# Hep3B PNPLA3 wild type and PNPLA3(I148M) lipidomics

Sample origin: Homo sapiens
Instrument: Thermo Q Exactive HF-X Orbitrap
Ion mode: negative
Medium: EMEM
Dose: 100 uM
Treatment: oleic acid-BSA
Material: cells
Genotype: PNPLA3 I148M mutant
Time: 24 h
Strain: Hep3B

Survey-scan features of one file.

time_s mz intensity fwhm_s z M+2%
633 841.5218 8.2e5 9 1 16
633 746.4988 3.8e5 13 - -
634 773.5344 3.3e7 8 1 14
634 813.5978 3.4e6 39 1 16
634 709.6470 2.5e6 14 1 14
634 784.5142 8.3e5 10 1 -
635 871.5348 3.3e6 6 1 14
635 725.6420 9.8e5 20 1 -
635 750.5064 8.7e5 7 1 14
635 738.5086 8.3e5 11 1 -
635 897.5502 5.4e5 8 1 -
635 1476.0999 4.9e5 6 1 55
638 747.5666 1.0e8 10 1 11
638 687.5439 7.0e6 8 1 10
638 741.6479 3.9e5 9 - -
638 747.1902 3.8e5 9 1 -
639 815.5541 2.7e6 11 1 13
639 1450.1330 2.3e6 8 1 41
640 740.5474 1.5e7 7 1 11
640 798.6064 3.4e6 11 1 5
640 1443.1130 5.9e5 6 1 41
640 877.5252 4.9e5 11 1 -
641 739.5419 9.3e5 7 - -
641 580.4948 3.7e6 10 1 9
641 810.5292 8.3e5 7 1 -
644 648.4824 4.1e6 9 1 10
645 777.6341 1.1e6 5 1 10
646 850.5609 6.9e6 13 1 -
646 815.6510 3.6e5 12 1 -
647 729.6159 6.0e6 18 1 13
647 773.5345 5.2e6 7 1 -
647 659.5137 1.9e6 5 1 7
647 747.6099 5.9e5 10 - -
648 248.9602 8.1e6 10 1 1
649 709.6470 1.0e6 12 1 -
649 806.5362 3.9e5 6 1 -
650 782.6384 5.5e6 11 1 12
650 799.5500 3.3e6 7 - -
650 745.6107 2.6e6 11 1 -
650 738.5087 9.8e5 7 1 16
650 365.3425 7.2e5 5 1 -
650 563.2279 6.5e5 7 1 42
650 560.2285 4.9e5 7 - -
650 561.2277 4.6e5 7 - -
650 473.3442 3.8e5 5 1 -
650 557.2287 3.8e5 6 1 55
650 531.3497 3.6e5 6 1 -
650 759.5199 4.5e5 5 1 -
650 505.3506 4.3e5 8 1 -
650 726.5085 3.6e5 6 1 14
651 744.5641 8.0e6 5 1 12
651 698.5578 1.0e6 5 1 10
651 712.4930 8.3e5 7 1 10
652 762.5085 3.9e7 10 1 13
652 830.4962 1.0e6 10 1 14
652 818.5175 6.7e5 12 1 -
652 719.5868 3.8e5 11 - -
653 750.5298 2.0e7 14 1 11
653 876.5765 7.8e6 11 1 16
653 812.5508 1.7e6 5 1 22
653 473.2827 3.9e5 14 - -
653 1468.0367 3.6e5 7 1 40
654 813.5981 1.8e6 4 1 14
654 798.6063 1.8e6 4 1 -
654 777.6331 7.3e5 19 1 -
654 648.4824 3.8e5 4 - -
658 1494.0533 5.7e5 9 1 54
658 773.5819 3.6e6 10 1 13
659 911.5637 1.6e6 8 1 14
659 662.4770 6.5e5 8 1 -
661 856.5115 1.9e6 8 1 22
661 1578.0532 1.4e6 5 1 44
661 782.1120 3.7e5 4 - -
662 788.5241 1.1e8 8 1 13
662 885.5502 2.0e6 6 1 14
662 1520.0694 1.9e6 8 1 51
662 918.4815 3.6e5 8 1 -
664 909.5494 3.0e6 7 1 -
665 776.6120 7.1e5 12 - -
665 780.5576 4.7e5 11 - -
665 776.9532 3.9e5 12 1 -
666 716.5228 2.6e6 21 1 -
667 776.5455 1.1e8 15 1 12
667 1508.0904 1.7e6 10 1 44
667 1558.1066 9.4e5 7 1 -
667 906.5032 3.9e5 10 - -
668 826.5610 3.0e7 10 1 15
668 844.5324 2.0e6 17 1 15
668 1534.1060 1.3e6 13 1 -
669 894.5477 5.3e5 9 1 -
669 214.3848 4.0e5 16 - -
671 688.4926 6.2e6 20 1 12
672 1584.1219 6.4e5 10 1 -
673 734.4980 1.4e6 9 1 12
673 860.5456 9.0e5 9 - -
673 792.5576 4.8e5 11 - -
674 852.5765 2.6e7 11 1 15
674 920.5653 4.5e5 10 1 -
674 1610.1355 4.1e5 12 1 79
676 802.5610 7.4e7 19 1 14
676 861.5502 5.1e7 6 1 16
676 834.5297 1.8e7 8 1 16
676 742.5401 1.5e6 16 1 15
676 870.5487 1.2e6 18 1 18
676 1560.1187 7.7e5 16 1 43
676 1619.1101 7.1e5 5 1 45
676 1593.0949 6.9e5 7 1 41
676 929.5391 5.9e5 6 1 -
677 749.5817 4.9e6 9 1 10
678 840.5548 5.7e5 6 1 -
678 214.3818 4.4e5 14 - -
678 1470.0537 4.3e5 9 1 84
679 568.4946 1.6e6 8 1 -
679 1496.0684 9.9e5 9 1 53
679 636.4825 7.7e5 7 1 -
679 738.5087 5.6e7 8 1 13
680 806.4964 8.5e5 7 1 -
681 760.5140 1.6e7 10 1 11
681 878.5922 1.1e6 16 1 33
681 1504.0370 4.4e5 6 1 -
681 1625.0646 3.7e5 6 1 -
683 911.5660 6.2e6 5 1 18
683 721.5034 1.3e6 7 1 -
683 899.5659 5.2e5 4 - -
684 1643.1102 1.1e6 6 1 48
684 877.9219 6.2e5 6 - -
684 885.0673 5.9e5 9 - -
685 885.5504 2.1e8 7 1 17
685 1651.0807 2.6e6 6 1 49
685 231.9314 2.4e6 9 - -
685 1772.1051 1.9e6 5 1 53
685 953.5377 1.8e6 8 1 18
685 214.3808 6.0e5 10 - -
685 893.2768 5.6e5 5 - -
685 221.3871 4.3e5 7 - -
685 1526.0447 3.7e5 7 1 62
686 1530.0531 1.1e6 9 1 56
686 1522.0860 9.6e5 11 1 70
686 770.7198 3.8e5 7 - -
686 1634.0730 3.7e5 3 1 -
686 758.4025 3.6e5 10 - -
686 764.5241 1.3e8 9 1 13
686 764.1363 4.5e5 10 2 -
687 747.5191 1.9e7 8 1 10
687 832.5113 1.8e6 10 1 -
687 1673.0737 3.6e5 6 1 -
688 1552.0527 4.6e5 5 1 89
688 1548.1009 3.7e5 9 1 -
690 786.5297 2.9e7 11 1 12
692 790.5395 1.7e7 7 1 14
693 828.5766 2.5e7 12 1 14
693 896.5639 7.0e5 13 1 21
693 858.5272 4.2e5 7 1 -
693 714.5085 1.4e7 13 1 -
693 782.4959 4.9e5 11 1 -
694 761.5796 1.4e6 13 1 -
696 861.5500 1.8e6 6 1 -
697 773.5344 9.8e6 8 1 12
699 810.5297 1.9e7 9 1 14
699 808.5114 1.0e6 14 1 -
700 740.5245 3.2e7 9 1 12
702 746.5138 3.4e6 7 - -
703 836.5448 6.5e6 10 1 14
704 766.5514 3.7e5 10 - -
705 764.5459 3.4e6 11 - -
707 797.5359 4.4e5 10 1 18
708 765.5492 1.7e6 11 - -
708 772.5294 1.4e6 10 - -
708 737.5836 7.7e5 14 - -
708 873.5503 4.1e5 8 1 -
708 752.5240 9.7e5 10 1 12
709 797.6050 3.7e7 13 1 13
710 796.5988 2.3e6 13 - -
710 865.5922 1.3e6 13 1 14
712 790.5621 1.3e7 14 1 13
712 858.5509 4.2e5 14 1 -
713 1096.7006 7.0e5 7 1 23
715 709.5525 4.0e6 7 1 10
718 740.5245 9.3e6 11 1 13
718 775.5516 8.6e5 9 - -
719 854.5920 4.6e6 17 1 16
719 702.5085 2.5e6 11 1 12
719 801.5660 1.4e6 8 - -
719 913.5810 4.3e5 8 1 16
721 764.5238 1.5e7 8 1 -
721 832.5112 5.9e5 8 1 -
722 887.5661 1.1e7 7 1 17
722 816.5772 6.8e6 18 1 -
722 911.5658 6.6e5 6 1 -
722 955.5527 4.1e5 7 1 18
724 791.5419 1.4e6 5 1 8
725 766.5395 1.8e7 9 1 13
726 840.5764 7.2e5 14 1 -
727 728.5244 6.1e6 9 1 13
727 722.5138 1.7e6 8 1 11
727 836.5829 3.7e5 17 1 -
730 582.5106 3.5e7 7 1 9
730 650.4982 1.7e7 9 1 9
730 536.5048 3.0e6 7 1 7
730 778.5391 1.8e6 10 1 15
730 572.4818 1.5e6 9 1 32
730 599.5007 9.3e5 9 1 8
731 752.5242 1.0e7 7 1 13
731 820.5115 4.0e5 7 1 19
732 748.5298 2.5e6 9 1 -
734 774.5295 1.8e6 12 1 -
736 899.5663 1.6e6 6 1 19
736 812.5456 8.2e6 11 1 15
736 813.5976 1.7e6 38 1 14
736 793.6293 7.1e5 39 1 15
737 836.5446 1.5e6 11 1 -
740 248.9603 3.2e6 15 1 1
743 687.4974 9.9e5 12 1 10
743 754.5398 5.6e5 10 1 17
746 843.5906 6.1e5 8 1 13
746 838.5978 4.5e5 11 1 -
746 842.5924 4.5e5 17 - -
747 904.6076 1.3e6 5 1 -
747 713.5132 1.0e6 9 1 14
747 676.5138 8.7e5 10 1 12
748 775.5981 1.1e7 6 1 12
748 880.6073 4.3e6 6 1 16
748 878.5923 3.5e6 6 1 -
748 715.5747 6.0e5 5 1 -
749 846.5487 1.9e6 6 1 12
749 913.5811 1.6e6 6 1 17
750 778.5612 1.0e8 7 1 13
750 718.5404 2.5e6 7 1 10
750 1512.1210 1.5e6 4 1 38
750 608.5261 1.5e6 8 1 -
751 1538.1369 4.7e6 6 1 54
752 201.1435 6.7e5 12 - -
752 805.9994 5.9e5 9 - -
753 804.5767 3.8e8 11 1 13
753 744.5553 8.3e6 11 1 12
753 872.5635 5.3e6 12 1 14
753 887.5649 2.5e6 6 1 -
753 793.5574 2.1e6 12 - -
753 906.6224 1.1e6 10 1 -
753 794.5504 8.4e5 10 - -
753 201.1495 6.7e5 11 - -
754 1564.1526 1.6e7 9 1 46
754 934.5358 6.4e5 12 1 -
754 811.3120 4.3e5 8 - -
755 797.9708 1.1e6 11 - -
755 811.2643 1.1e6 9 - -
755 1632.1401 7.4e5 9 1 -
755 812.2803 5.7e5 10 - -
755 798.9606 5.7e5 9 - -
755 804.4374 5.6e5 10 3 -
755 201.3946 3.8e5 12 - -
755 201.4001 3.7e5 11 - -
756 816.5548 8.0e6 8 1 -
756 821.5685 4.5e5 22 1 -
757 808.5878 2.0e6 11 1 -
757 804.5060 1.8e6 10 1 -
757 804.1357 7.8e5 7 3 -
757 819.5630 4.0e5 9 - -
757 795.5544 3.7e5 10 - -
758 1550.1165 1.3e6 7 1 63
758 858.5270 4.9e5 6 - -
758 790.5400 4.0e7 7 1 15
758 214.3794 7.1e5 35 - -
760 1590.1680 8.8e6 9 1 50
760 690.5086 2.1e6 8 1 14
760 1576.1326 9.1e5 9 1 43
760 1658.1559 4.8e5 6 1 43
761 900.5851 5.9e5 14 - -
762 830.5183 1.1e6 13 2 -
762 832.0471 4.2e5 10 - -
762 1684.1733 3.6e5 10 - -
763 830.1375 7.4e5 14 3 -
763 207.6475 5.2e5 15 - -
763 207.6536 4.3e5 13 - -
764 830.5924 2.7e8 14 1 14
764 1616.1836 6.8e6 9 1 57
764 838.5610 1.3e6 10 1 -
764 830.1663 8.5e5 10 3 -
764 831.1654 4.7e5 11 3 -
764 770.5708 4.9e6 15 1 13
764 898.5797 3.9e6 14 1 -
764 837.6083 8.8e5 9 - -
764 823.6639 8.6e5 6 - -
764 801.6132 6.4e5 11 1 -
764 824.6518 4.1e5 8 - -
765 889.5819 2.5e6 6 1 17
765 960.5507 5.4e5 15 - -
765 1505.1265 5.2e5 12 - -
766 1476.0991 9.5e5 10 1 38
767 1502.1165 3.5e6 11 1 49
767 818.5708 2.3e6 9 1 21
768 716.5242 8.2e7 9 1 12
768 863.5660 5.8e6 6 1 17
768 584.5262 4.9e5 7 - -
768 1434.0555 4.8e5 5 1 -
768 214.3824 4.2e5 10 - -
768 882.6104 3.6e5 13 - -
769 784.5123 1.2e6 7 1 23
769 748.5284 4.2e5 6 - -
770 880.6075 1.6e6 14 - -
770 1460.0701 1.4e6 8 1 42
771 754.5403 5.7e5 10 - -
772 881.6121 8.1e5 21 - -
773 1528.1318 4.8e6 10 1 50
773 742.6856 4.0e5 7 - -
774 855.5951 3.1e6 17 - -
774 872.4977 1.0e6 10 - -
775 742.5400 3.5e8 9 1 12
775 810.5275 5.4e6 10 1 16
775 742.8947 9.6e5 9 - -
775 763.5316 8.6e5 12 1 -
775 1508.0698 5.7e5 6 1 -
776 1486.0849 9.7e6 6 1 42
776 742.9262 8.1e5 10 - -
776 856.5300 5.1e5 21 - -
776 281.2491 4.9e5 6 - -
776 748.4688 1.2e6 9 - -
776 736.6813 1.1e6 9 - -
776 742.4159 5.5e5 7 - -
776 749.4856 5.4e5 8 - -
776 737.6719 5.3e5 9 - -
776 878.5130 3.8e5 5 - -
777 854.5922 5.6e6 17 - -
777 762.5296 1.7e6 11 - -
777 873.5003 4.1e5 10 - -
779 792.5547 1.7e7 8 1 16
779 1510.0852 2.9e6 6 1 44
779 815.5643 1.9e6 18 1 -
779 1095.8528 8.5e5 11 - -
780 1027.8661 4.2e6 10 1 25
782 814.5611 3.6e6 19 - -
782 1096.8567 6.2e5 8 - -
782 772.7587 5.2e5 8 - -
782 760.3959 4.7e5 8 - -
782 749.5334 4.3e5 6 1 -
782 1560.1005 4.1e5 10 1 -
783 766.5398 2.4e8 8 1 13
783 788.5452 2.7e7 13 1 14
783 1534.0849 5.4e6 6 1 49
783 1552.1323 1.5e6 9 1 47
783 1556.0827 1.3e6 7 1 56
783 766.9249 8.5e5 4 1 -
783 1526.1173 6.3e5 9 1 -
783 730.6196 5.9e5 17 1 -
783 880.5253 4.5e5 9 1 -
783 850.5012 3.6e5 7 - -
783 834.5274 4.7e6 9 1 17
783 1007.8981 1.2e6 7 1 31
784 818.5681 1.6e6 6 1 14
784 896.4973 8.2e5 8 1 -
784 596.5258 8.2e5 7 1 -
784 581.5265 7.1e5 20 1 -
784 913.5809 6.5e5 5 1 -
784 915.5950 5.6e5 6 1 -
784 902.5158 3.7e5 11 - -
785 725.6423 8.2e5 31 - -
786 584.5256 5.2e5 8 1 -
788 860.5432 4.3e5 8 1 -
789 775.5505 1.5e6 12 1 19
790 856.6072 2.6e6 49 1 17
797 813.5979 1.8e6 21 - -
797 793.6283 7.3e5 18 1 -
798 1480.8896 4.2e5 6 1 44
803 889.5818 3.5e6 6 1 17
803 797.6037 9.6e5 25 - -
805 1277.8098 9.0e5 6 1 31
805 814.6019 8.4e5 21 - -
806 774.5451 2.9e6 7 1 -
806 754.5396 8.7e5 8 1 -
808 1150.7475 3.6e5 8 1 29
810 780.5561 6.6e5 9 1 15
812 792.5781 1.6e6 11 1 -
814 1124.7314 4.5e5 7 1 25
816 762.5664 5.7e5 19 1 -
818 756.5556 2.9e6 10 1 15
818 794.5708 2.8e6 9 1 14
819 818.5935 5.2e6 22 1 -
819 792.5570 2.6e6 7 1 -
819 844.6080 1.6e6 19 1 16
819 700.5292 1.2e6 9 1 13
820 730.5400 6.1e6 9 1 12
820 882.6237 8.1e5 19 1 18
820 1464.8937 4.3e5 7 1 48
821 768.5556 2.2e7 8 1 13
821 836.5426 1.3e6 8 1 15
821 1176.7627 8.4e5 7 1 24
821 788.5829 6.4e5 19 1 -
825 726.5454 6.5e5 10 1 13
825 792.5775 4.7e5 11 1 -
827 248.9603 4.7e6 56 1 -
829 1261.8152 9.6e5 6 1 32
830 750.5452 2.6e6 8 1 13
830 820.5937 1.3e6 17 1 13
831 908.6394 4.0e5 25 1 20
832 888.6246 6.9e5 7 1 22
833 780.5558 2.0e6 7 1 17
835 1150.7475 5.0e5 7 1 22
835 610.5419 3.8e6 7 1 9
835 678.5295 3.1e6 7 1 10
835 776.5612 5.4e5 8 1 -
